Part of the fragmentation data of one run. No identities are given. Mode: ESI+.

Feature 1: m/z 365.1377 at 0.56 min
102.0545, 105;
103.0383, 108;
128.0125, 101;
149.9965, 108;
166.0925, 108;
197.1286, 95;
212.1970, 91;
237.9947, 118;
349.1235, 95;
365.1350, 1000

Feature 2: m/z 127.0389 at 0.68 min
81.0712, 16;
84.9587, 130;
86.0642, 20;
86.9655, 28;
98.0157, 25;
102.9714, 105;
103.9567, 31;
112.9666, 18;
120.9816, 27;
127.0396, 1000

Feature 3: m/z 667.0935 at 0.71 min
143.0582, 101;
288.9323, 140;
393.9781, 94;
455.9792, 166;
558.0146, 107;
621.9464, 94;
622.0291, 1000;
623.0216, 257;
623.0665, 120;
664.1266, 99

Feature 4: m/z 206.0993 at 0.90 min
105.0342, 92;
118.0630, 107;
132.0806, 60;
142.0537, 42;
144.0801, 165;
146.0610, 281;
159.0906, 72;
170.0603, 85;
188.0712, 1000;
189.0720, 153

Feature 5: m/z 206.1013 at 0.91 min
105.0341, 37;
118.0635, 31;
142.0641, 44;
144.0815, 50;
146.0610, 210;
147.0650, 40;
159.0930, 50;
188.0713, 1000;
189.0740, 180

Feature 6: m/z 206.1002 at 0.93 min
118.0640, 132;
130.0632, 45;
143.0730, 78;
144.0792, 98;
146.0596, 289;
159.0913, 55;
170.0620, 122;
188.0705, 1000;
189.0751, 135

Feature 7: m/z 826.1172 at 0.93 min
188.0734, 102;
205.0992, 177;
289.9479, 98;
338.8589, 77;
415.9694, 79;
540.0269, 96;
558.0217, 79;
622.0293, 1000;
623.0255, 215;
644.0179, 132

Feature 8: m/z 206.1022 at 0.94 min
118.0628, 74;
132.0822, 35;
144.0805, 112;
146.0589, 304;
147.0647, 38;
159.0927, 74;
170.0587, 38;
188.0709, 1000;
189.0728, 186

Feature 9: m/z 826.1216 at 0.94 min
188.0673, 313;
205.0956, 276;
206.1082, 147;
323.3738, 117;
393.9753, 107;
472.4498, 135;
558.0096, 123;
601.4175, 117;
622.0353, 1000;
623.0262, 221

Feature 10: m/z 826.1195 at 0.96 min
145.0510, 63;
188.0653, 119;
205.0946, 81;
399.9117, 71;
470.0089, 73;
475.9787, 79;
622.0289, 1000;
623.0313, 182;
644.0184, 100;
818.6642, 69

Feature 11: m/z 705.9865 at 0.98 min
172.0243, 92;
268.9856, 106;
345.0729, 102;
365.1491, 116;
412.0069, 92;
439.0393, 96;
481.0816, 109;
602.0167, 106;
644.0085, 1000;
705.9815, 280

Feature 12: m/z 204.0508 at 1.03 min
118.0644, 150;
143.0771, 68;
144.0813, 128;
146.0600, 308;
159.0921, 134;
170.0570, 87;
181.0140, 53;
188.0271, 48;
188.0710, 1000;
189.0720, 122

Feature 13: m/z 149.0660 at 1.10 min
80.9917, 127;
90.9019, 184;
95.0515, 79;
105.0339, 1000;
106.0381, 83;
110.0609, 79;
122.0171, 105;
145.9514, 127

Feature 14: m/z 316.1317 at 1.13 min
105.0322, 112;
149.0594, 1000;
150.0651, 130

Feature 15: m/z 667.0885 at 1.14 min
269.9363, 46;
311.9525, 69;
393.9618, 73;
475.9969, 55;
523.0302, 56;
540.0082, 101;
602.0324, 46;
622.0279, 1000;
623.0380, 184;
624.0258, 44

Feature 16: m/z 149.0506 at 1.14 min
84.9591, 127;
99.0031, 118;
105.0331, 1000;
105.9669, 173;
106.0308, 152;
106.9744, 131;
122.0129, 181;
126.0259, 135;
130.0475, 118;
132.0028, 135

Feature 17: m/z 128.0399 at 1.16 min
81.0328, 691;
110.0571, 500;
114.0186, 905;
114.9718, 1000;
115.0226, 691

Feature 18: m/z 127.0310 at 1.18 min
81.0351, 128;
82.0661, 372;
84.9422, 257;
84.9589, 1000;
85.0056, 149;
88.0237, 169;
109.0261, 149;
114.0303, 223;
116.9711, 203

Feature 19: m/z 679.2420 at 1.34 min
163.0597, 104;
204.0896, 90;
247.9238, 87;
337.1021, 389;
338.1114, 93;
365.1361, 1000;
366.1452, 194;
479.9673, 104;
601.8181, 87;
622.0317, 155

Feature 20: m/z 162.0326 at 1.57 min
84.9593, 243;
98.9747, 252;
105.0336, 1000;
116.0476, 383;
131.0821, 243;
134.0602, 757;
135.0150, 430;
135.0647, 290;
143.0354, 280;
144.0467, 636

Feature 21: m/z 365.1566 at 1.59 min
173.0097, 875;
203.9764, 937;
213.1263, 656;
227.9831, 687;
242.0942, 719;
243.1091, 875;
254.0363, 1000;
324.0601, 687;
326.0333, 937;
363.2364, 906

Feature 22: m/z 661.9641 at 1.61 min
200.9996, 116;
337.1013, 135;
436.0086, 175;
478.7634, 116;
543.9090, 109;
608.8989, 116;
621.1375, 109;
622.0278, 1000;
623.0017, 116;
659.9782, 360

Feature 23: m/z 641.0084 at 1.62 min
214.9176, 389;
284.9735, 444;
365.1308, 472;
368.8438, 514;
442.0470, 486;
514.3440, 486;
526.2468, 403;
528.9548, 403;
602.0148, 1000;
641.0018, 639

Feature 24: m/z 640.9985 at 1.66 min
237.0015, 207;
288.9969, 173;
338.9100, 153;
339.1143, 160;
342.9253, 160;
508.7218, 200;
527.0812, 167;
544.9049, 153;
581.1172, 233;
602.0158, 1000

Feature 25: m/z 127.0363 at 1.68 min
84.9604, 236;
85.0295, 62;
85.9444, 48;
102.9711, 55;
108.0463, 46;
114.0230, 64;
116.9738, 48;
120.9811, 44;
127.0399, 1000

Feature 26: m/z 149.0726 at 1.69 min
85.0554, 138;
95.0475, 92;
99.0469, 122;
105.0335, 1000;
130.0846, 209;
132.0062, 102;
140.9515, 138;
147.0318, 122

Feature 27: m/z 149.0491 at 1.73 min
99.0025, 108;
105.0339, 1000;
124.0206, 85;
126.9983, 113;
130.0842, 283;
131.9938, 85;
136.9978, 137;
137.9837, 90;
146.0152, 94;
147.0333, 108

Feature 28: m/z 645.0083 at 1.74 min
149.0598, 914;
224.0999, 800;
280.9666, 857;
335.1411, 914;
341.0826, 800;
445.1155, 1000;
457.1248, 800;
527.9705, 886;
550.5844, 1000;
641.5274, 800

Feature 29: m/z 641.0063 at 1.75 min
263.0073, 229;
320.0118, 166;
413.9845, 156;
462.8845, 146;
515.5880, 205;
581.9446, 151;
582.0082, 146;
602.0397, 366;
639.3184, 200;
641.0015, 1000

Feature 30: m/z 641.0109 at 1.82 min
176.0184, 576;
327.9581, 525;
337.0945, 542;
340.1078, 542;
421.8669, 525;
491.8340, 559;
517.9911, 525;
582.0225, 932;
602.0226, 1000;
603.0275, 678

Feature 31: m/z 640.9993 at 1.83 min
189.9414, 305;
205.0139, 561;
217.1189, 305;
288.9085, 354;
326.9591, 342;
373.0474, 329;
374.2030, 390;
430.1858, 329;
452.8871, 366;
602.0245, 1000

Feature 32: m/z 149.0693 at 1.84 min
105.0335, 1000;
106.0355, 139;
120.0262, 193;
124.9730, 157;
126.0287, 157;
130.0085, 368;
130.9637, 145;
132.0006, 193;
135.0316, 199;
141.0447, 157

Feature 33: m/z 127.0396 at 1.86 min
81.0356, 55;
84.9601, 416;
86.9607, 65;
98.0685, 46;
100.0357, 32;
102.9710, 194;
105.0211, 53;
108.0597, 34;
120.9782, 55;
127.0388, 1000

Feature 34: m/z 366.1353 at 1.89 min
116.0720, 300;
162.0575, 200;
181.0887, 217;
187.1174, 317;
236.1304, 1000;
260.9908, 242;
283.0734, 233;
320.1302, 208;
338.8959, 250;
349.2063, 384

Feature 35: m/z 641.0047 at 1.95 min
289.8727, 418;
330.0620, 405;
348.9460, 380;
360.3966, 405;
384.1199, 418;
595.3503, 583;
602.0196, 1000;
622.0273, 443;
638.2871, 380;
641.0016, 987

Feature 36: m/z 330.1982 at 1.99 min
111.1130, 38;
148.9970, 37;
149.0584, 1000;
150.0657, 98;
156.0759, 117;
166.0370, 76;
183.1475, 60;
184.0954, 37;
225.1334, 48;
275.0252, 40

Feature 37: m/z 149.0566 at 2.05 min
104.0098, 22;
105.0350, 102;
106.0334, 20;
108.9881, 22;
124.0337, 24;
126.9962, 20;
133.0334, 18;
138.0089, 22;
138.0435, 21;
149.0596, 1000

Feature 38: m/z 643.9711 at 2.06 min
144.0643, 452;
149.0582, 742;
222.7776, 887;
345.0547, 532;
471.5443, 532;
582.0315, 532;
602.0228, 1000;
641.0010, 871;
641.5025, 468;
642.2040, 484

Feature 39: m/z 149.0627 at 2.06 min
91.0537, 18;
95.0471, 16;
105.0323, 173;
122.0209, 17;
132.0049, 31;
138.9827, 17;
145.0336, 21;
146.0514, 20;
149.0595, 1000

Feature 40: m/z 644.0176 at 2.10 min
201.1150, 38;
315.1196, 53;
332.1453, 40;
355.9877, 39;
414.8204, 41;
469.8169, 41;
540.9858, 39;
602.0162, 79;
640.9999, 167;
644.0118, 1000

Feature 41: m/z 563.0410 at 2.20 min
195.0447, 89;
275.9913, 78;
293.0147, 1000;
294.0162, 449;
295.0165, 143;
342.9862, 84;
344.9958, 105;
351.0309, 92;
378.9956, 97;
403.0106, 108

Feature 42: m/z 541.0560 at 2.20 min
156.0117, 666;
256.0129, 72;
271.0315, 1000;
272.0345, 100;
285.0674, 104;
336.6841, 70;
382.6571, 94;
410.4709, 76;
417.1363, 66;
421.7191, 74

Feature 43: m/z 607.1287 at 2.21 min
271.0319, 108;
335.1161, 32;
337.1060, 1000;
338.1079, 172;
339.1136, 82

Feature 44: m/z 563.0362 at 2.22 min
76.0380, 89;
156.0100, 92;
223.9785, 81;
236.0894, 81;
285.1420, 95;
293.0139, 1000;
294.0220, 170;
295.0103, 104;
337.0995, 109;
532.4810, 153

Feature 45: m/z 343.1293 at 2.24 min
151.0650, 59;
163.0402, 66;
163.0756, 483;
164.0857, 59;
220.0263, 68;
269.1078, 57;
280.9722, 68;
287.2420, 66;
325.8401, 59;
343.1330, 1000

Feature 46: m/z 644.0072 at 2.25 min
149.0592, 66;
291.0119, 53;
377.1590, 75;
383.9351, 66;
484.4708, 70;
528.7061, 56;
602.0288, 72;
641.0002, 238;
641.9994, 55;
644.0101, 1000

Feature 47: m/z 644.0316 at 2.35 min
223.0843, 500;
381.3482, 618;
454.1128, 559;
495.2990, 529;
564.1807, 677;
569.7247, 515;
573.3583, 500;
602.0233, 868;
622.0046, 574;
641.0057, 1000

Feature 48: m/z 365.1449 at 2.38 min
109.0600, 722;
112.0686, 694;
132.1012, 778;
163.0688, 778;
231.0657, 833;
270.9318, 861;
274.1446, 1000;
320.0787, 722;
320.1259, 972;
332.1992, 778

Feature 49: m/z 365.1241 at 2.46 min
80.9460, 1000;
111.0057, 540;
120.0324, 560;
137.0664, 640;
236.0028, 540;
253.0940, 660;
285.0294, 580;
286.0532, 560;
348.1051, 600;
349.1524, 600

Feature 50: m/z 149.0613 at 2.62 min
85.0541, 49;
104.0038, 36;
105.0346, 182;
106.0365, 48;
122.0134, 24;
133.0052, 24;
136.0405, 48;
146.0270, 32;
149.0590, 1000

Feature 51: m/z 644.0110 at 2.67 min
235.0489, 51;
315.1933, 49;
325.2053, 49;
494.6844, 51;
529.1606, 54;
590.7789, 54;
602.0298, 65;
624.2998, 66;
640.9952, 179;
644.0119, 1000

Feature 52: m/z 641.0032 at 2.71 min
213.1318, 327;
219.0250, 265;
290.8767, 319;
307.0875, 363;
337.2021, 345;
373.0398, 345;
440.0309, 292;
563.1486, 310;
602.0197, 1000;
639.2230, 310

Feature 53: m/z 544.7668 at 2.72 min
214.9832, 109;
337.1013, 180;
448.9867, 104;
465.2010, 242;
535.7623, 1000;
536.2668, 432;
536.7637, 96;
537.2677, 89;
542.3304, 114;
544.7626, 230

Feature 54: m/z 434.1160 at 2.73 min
165.0192, 215;
283.0580, 1000;
284.0619, 168;
295.0628, 215;
309.0730, 185;
313.0669, 835;
323.0982, 231;
337.0648, 446;
415.0994, 325;
434.1153, 379

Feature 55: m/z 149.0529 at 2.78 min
77.0371, 111;
89.0160, 144;
95.0489, 139;
95.0863, 91;
104.0062, 212;
105.0335, 1000;
114.0885, 144;
122.0198, 96;
123.0564, 96;
130.0126, 77

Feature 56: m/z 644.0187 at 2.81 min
363.0021, 52;
364.2317, 53;
378.1778, 59;
489.5810, 79;
542.7565, 67;
589.2082, 62;
602.0140, 53;
641.0062, 178;
641.5164, 54;
644.0110, 1000

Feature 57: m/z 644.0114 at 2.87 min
120.9258, 61;
337.1083, 66;
338.0863, 66;
400.8217, 57;
403.2643, 47;
406.1657, 61;
426.0650, 51;
560.5297, 54;
602.0201, 86;
644.0054, 1000

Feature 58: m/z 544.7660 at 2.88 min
161.1305, 83;
295.1080, 101;
337.1047, 191;
448.3485, 116;
457.2047, 189;
457.7092, 139;
465.1980, 163;
535.7587, 1000;
536.2625, 373;
544.7653, 886

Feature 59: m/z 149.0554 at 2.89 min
77.9673, 252;
105.0302, 1000;
122.0265, 181;
126.0354, 194

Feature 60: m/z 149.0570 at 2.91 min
104.0095, 24;
105.0331, 260;
105.9654, 28;
130.0849, 36;
132.0025, 54;
149.0603, 1000

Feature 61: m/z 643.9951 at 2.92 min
263.9554, 567;
320.9020, 533;
329.1022, 567;
334.9532, 700;
387.0594, 550;
432.0399, 583;
463.0567, 583;
513.0797, 850;
542.6504, 533;
641.0037, 1000

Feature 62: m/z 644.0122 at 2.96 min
191.0714, 68;
202.0087, 66;
326.1456, 90;
337.2043, 58;
385.9820, 70;
409.0662, 64;
422.0323, 58;
602.0330, 149;
641.0010, 193;
644.0142, 1000

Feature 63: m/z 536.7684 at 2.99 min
303.6772, 55;
339.1057, 59;
414.3305, 69;
429.8692, 51;
527.7648, 1000;
528.2047, 71;
528.2651, 424;
528.7670, 154;
529.2698, 73;
529.7629, 67

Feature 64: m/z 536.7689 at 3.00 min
295.1103, 52;
333.3794, 59;
363.0975, 49;
414.3362, 119;
487.5309, 56;
526.7514, 69;
527.2369, 50;
527.7636, 1000;
528.2708, 783;
528.7753, 298

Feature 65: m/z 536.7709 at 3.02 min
133.0493, 122;
295.1017, 68;
337.1044, 126;
376.1440, 77;
432.3365, 73;
527.7041, 119;
527.7642, 1000;
528.2643, 892;
528.7684, 183;
536.7681, 86

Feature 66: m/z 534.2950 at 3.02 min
112.0748, 85;
145.0456, 71;
163.0615, 131;
325.1125, 85;
414.3358, 85;
432.3447, 83;
457.2136, 90;
527.7605, 1000;
528.2617, 569;
528.7603, 80

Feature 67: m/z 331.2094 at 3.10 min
85.0989, 34;
105.0365, 116;
123.0447, 33;
125.0986, 36;
149.0606, 1000;
150.0620, 77;
151.0619, 32;
245.9350, 37;
329.2003, 64;
331.2092, 397

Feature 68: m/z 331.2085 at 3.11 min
105.0327, 62;
149.0591, 1000;
150.0633, 60;
163.0698, 37;
177.1700, 37;
213.9776, 55;
287.1345, 32;
329.1491, 32;
329.1990, 59;
331.2094, 526

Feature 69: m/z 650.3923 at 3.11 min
336.9656, 33;
337.1048, 1000;
338.1099, 240;
431.9252, 31;
590.3726, 53;
591.3759, 34;
650.3880, 149

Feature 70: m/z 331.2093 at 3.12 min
149.0595, 1000;
150.0635, 87;
329.1947, 48;
331.2094, 844

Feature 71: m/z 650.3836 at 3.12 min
161.1003, 30;
171.1165, 30;
337.0259, 39;
337.1049, 1000;
338.1100, 244;
590.3716, 53;
650.3880, 158

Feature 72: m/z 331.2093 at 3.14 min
149.0591, 1000;
150.0635, 75;
315.1261, 31;
329.1930, 133;
331.2109, 973

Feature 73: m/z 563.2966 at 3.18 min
145.0497, 257;
163.0593, 288;
457.1996, 355;
460.0299, 152;
490.3421, 196;
526.7610, 362;
527.2613, 211;
535.7598, 1000;
536.2598, 458;
556.7612, 248

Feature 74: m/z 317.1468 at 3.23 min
105.0321, 155;
148.0750, 125;
149.0600, 1000;
150.0647, 253;
166.0848, 165;
194.0770, 96;
291.1730, 37;
301.1573, 62

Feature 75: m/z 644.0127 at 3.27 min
318.7346, 51;
468.1670, 45;
500.2301, 44;
517.9825, 50;
520.2029, 49;
548.2574, 41;
602.0319, 83;
605.1511, 53;
641.0122, 150;
644.0094, 1000

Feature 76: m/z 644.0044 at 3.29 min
166.0894, 58;
263.0585, 61;
264.0837, 61;
337.1053, 76;
523.2058, 134;
559.2466, 65;
602.0167, 76;
641.0156, 165;
641.3611, 71;
644.0092, 1000

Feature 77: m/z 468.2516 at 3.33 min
211.1261, 113;
270.1349, 156;
285.1613, 191;
329.1452, 107;
344.1737, 602;
344.3719, 72;
345.1362, 78;
345.1799, 138;
465.2038, 105;
468.2526, 1000

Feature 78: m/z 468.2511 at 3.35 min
211.1249, 139;
214.0455, 82;
225.1373, 120;
256.9866, 91;
271.1449, 123;
285.1688, 125;
343.1676, 163;
344.1748, 1000;
345.1702, 180;
468.2490, 923

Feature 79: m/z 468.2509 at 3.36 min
197.1443, 69;
285.1577, 199;
300.1316, 80;
337.1003, 125;
343.1827, 76;
344.1723, 660;
345.1749, 204;
386.0692, 69;
466.2979, 78;
468.2509, 1000

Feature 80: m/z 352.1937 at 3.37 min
84.0832, 125;
124.0750, 195;
136.0752, 247;
164.0733, 358;
165.0684, 110;
182.0813, 1000;
183.0841, 203;
283.1082, 140;
291.1023, 108;
328.2339, 113

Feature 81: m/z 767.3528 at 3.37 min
154.8121, 70;
305.3146, 78;
459.1100, 76;
485.1294, 64;
519.1968, 1000;
520.1964, 174;
522.1801, 60;
552.0541, 80;
642.2693, 88;
765.3351, 140

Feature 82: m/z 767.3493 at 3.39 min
164.0710, 126;
381.1318, 98;
385.1788, 170;
519.2001, 1000;
520.1875, 252;
642.2587, 118;
644.2600, 84;
727.7209, 68;
765.3454, 120;
767.3505, 626

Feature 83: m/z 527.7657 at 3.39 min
120.0852, 161;
133.0474, 139;
232.9546, 78;
340.6912, 78;
374.9869, 78;
414.3387, 201;
415.3381, 96;
439.1157, 86;
485.3021, 80;
527.7620, 1000

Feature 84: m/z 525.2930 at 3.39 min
95.0881, 628;
120.0860, 514;
145.0468, 500;
299.1481, 471;
325.1111, 500;
337.1109, 543;
356.0814, 514;
414.3354, 1000;
480.1398, 614;
501.0101, 771

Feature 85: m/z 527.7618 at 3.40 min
133.1012, 70;
145.0449, 111;
163.0612, 84;
189.1289, 73;
337.1168, 76;
414.3345, 106;
518.7614, 78;
519.2536, 78;
519.3848, 79;
527.7621, 1000

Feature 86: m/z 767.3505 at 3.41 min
185.1273, 47;
343.1674, 118;
385.1823, 188;
502.2057, 49;
519.1995, 1000;
520.2046, 307;
643.2769, 59;
661.0264, 51;
765.3224, 104;
767.3436, 717

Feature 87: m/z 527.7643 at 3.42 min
196.0476, 41;
241.0762, 47;
259.0837, 41;
295.1012, 56;
347.0926, 42;
448.4846, 41;
456.2027, 103;
518.7623, 42;
519.2567, 85;
527.7628, 1000

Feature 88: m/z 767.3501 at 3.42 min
184.2385, 50;
343.1669, 159;
344.1768, 60;
519.1951, 1000;
520.1964, 242;
521.2043, 52;
642.2843, 59;
643.2709, 148;
765.3464, 52;
767.3486, 683

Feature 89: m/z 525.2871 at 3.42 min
145.0504, 809;
160.9968, 544;
198.0400, 559;
241.0966, 574;
253.1891, 676;
271.2125, 735;
295.1034, 691;
414.3329, 1000;
415.3483, 794;
441.1094, 706

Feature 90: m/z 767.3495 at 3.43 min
325.1541, 69;
343.1626, 181;
385.1892, 41;
519.1236, 57;
519.1990, 696;
520.1922, 237;
521.2135, 65;
643.2784, 53;
765.3324, 174;
767.3533, 1000

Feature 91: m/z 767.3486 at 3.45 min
340.9701, 53;
343.1666, 154;
385.1733, 97;
501.1998, 72;
519.1981, 1000;
520.1976, 281;
521.2015, 101;
643.2697, 104;
765.3314, 69;
767.3502, 533

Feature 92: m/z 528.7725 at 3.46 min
97.0644, 38;
145.0500, 57;
163.0532, 33;
255.2112, 32;
416.3533, 91;
457.2063, 30;
479.1430, 31;
519.7647, 70;
520.2721, 91;
528.7731, 1000

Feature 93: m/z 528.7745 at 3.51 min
171.1191, 87;
325.1113, 141;
357.1615, 83;
416.3517, 168;
491.8203, 101;
502.0720, 94;
506.6133, 114;
511.2053, 101;
519.7580, 96;
528.7727, 1000

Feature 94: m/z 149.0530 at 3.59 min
77.0366, 155;
102.0108, 207;
103.0543, 181;
105.0327, 1000;
106.0388, 190;
107.9981, 198;
126.9698, 181;
131.9247, 164

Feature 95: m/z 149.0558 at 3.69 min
101.9874, 100;
105.0327, 1000;
106.0377, 64;
132.0007, 188;
134.0104, 112

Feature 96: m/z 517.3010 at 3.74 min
126.0202, 186;
199.1493, 138;
215.1793, 123;
227.1414, 167;
337.2513, 324;
462.2676, 1000;
463.2700, 307;
480.2771, 402;
481.2867, 162;
498.2828, 136

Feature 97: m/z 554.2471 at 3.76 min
448.1509, 53;
449.0357, 61;
464.1736, 53;
500.2178, 88;
518.2213, 149;
519.2239, 110;
536.2437, 121;
537.2451, 96;
538.2709, 71;
554.2496, 1000

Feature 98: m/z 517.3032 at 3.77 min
126.0200, 189;
159.1150, 121;
208.0639, 142;
211.1485, 100;
337.2516, 374;
462.2660, 1000;
463.2693, 319;
480.2766, 348;
481.2831, 106;
498.2807, 133

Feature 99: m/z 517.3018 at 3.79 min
126.0221, 105;
227.1429, 84;
319.2401, 75;
337.2542, 368;
462.2665, 1000;
463.2729, 478;
464.2738, 100;
480.2800, 469;
481.2853, 77;
498.2869, 187

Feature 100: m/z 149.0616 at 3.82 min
77.0404, 21;
95.0490, 24;
105.0335, 156;
109.0757, 17;
138.0445, 33;
149.0607, 1000

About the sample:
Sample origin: Homo sapiens
Mass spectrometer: impact
Clinical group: healthy
Method: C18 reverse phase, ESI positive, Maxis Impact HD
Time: day 12
Extract: ethanol-water (9:1)
Material: feces
Study: Malawi Legume Study
Keywords: Stool, metabolomics
Accession: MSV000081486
